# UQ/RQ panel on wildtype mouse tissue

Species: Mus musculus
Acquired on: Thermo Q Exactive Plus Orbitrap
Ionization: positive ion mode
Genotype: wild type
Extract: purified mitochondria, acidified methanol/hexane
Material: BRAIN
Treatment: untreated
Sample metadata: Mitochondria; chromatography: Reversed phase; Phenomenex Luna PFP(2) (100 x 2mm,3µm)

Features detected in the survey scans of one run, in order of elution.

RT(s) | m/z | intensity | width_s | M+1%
102 | 912.580 | 4.6e4 | 2 | -
102 | 846.541 | 3.8e4 | 3 | -
102 | 748.515 | 1.3e5 | 1 | -
102 | 820.564 | 9.2e4 | 1 | 48
102 | 826.481 | 4.8e4 | 1 | -
102 | 881.512 | 4.5e4 | 9 | -
102 | 848.483 | 3.7e4 | 4 | -
102 | 830.500 | 5.8e4 | 1 | -
102 | 818.576 | 3.9e4 | 1 | -
102 | 864.532 | 4.0e4 | 3 | -
102 | 892.490 | 3.7e4 | 6 | -
103 | 868.485 | 5.0e4 | 2 | -
103 | 686.544 | 6.0e4 | 3 | -
103 | 874.475 | 6.0e4 | 5 | -
103 | 853.487 | 4.7e4 | 1 | -
103 | 789.532 | 4.1e4 | 1 | -
103 | 944.477 | 4.4e4 | 9 | -
103 | 861.521 | 4.9e4 | 15 | -
103 | 830.483 | 3.9e4 | 1 | -
103 | 862.527 | 5.0e4 | 3 | -
103 | 825.477 | 3.9e4 | 10 | -
104 | 907.593 | 4.9e4 | 5 | -
104 | 850.478 | 4.6e4 | 2 | -
104 | 926.516 | 4.4e4 | 16 | -
104 | 822.520 | 6.5e4 | 9 | -
104 | 869.474 | 3.8e4 | 8 | -
105 | 868.476 | 6.2e4 | 5 | -
105 | 828.500 | 5.3e4 | 2 | 60
105 | 866.446 | 3.8e4 | 1 | -
105 | 748.513 | 1.3e5 | 3 | -
105 | 844.537 | 5.3e4 | 3 | -
105 | 874.480 | 7.1e4 | 5 | -
106 | 878.514 | 3.9e4 | 8 | -
106 | 912.582 | 4.0e4 | 1 | -
106 | 903.570 | 3.7e4 | 11 | -
106 | 862.522 | 5.5e4 | 6 | -
106 | 789.531 | 5.0e4 | 1 | -
106 | 702.640 | 3.7e4 | 1 | -
106 | 881.507 | 5.6e4 | 6 | 76
106 | 853.498 | 5.3e4 | 18 | -
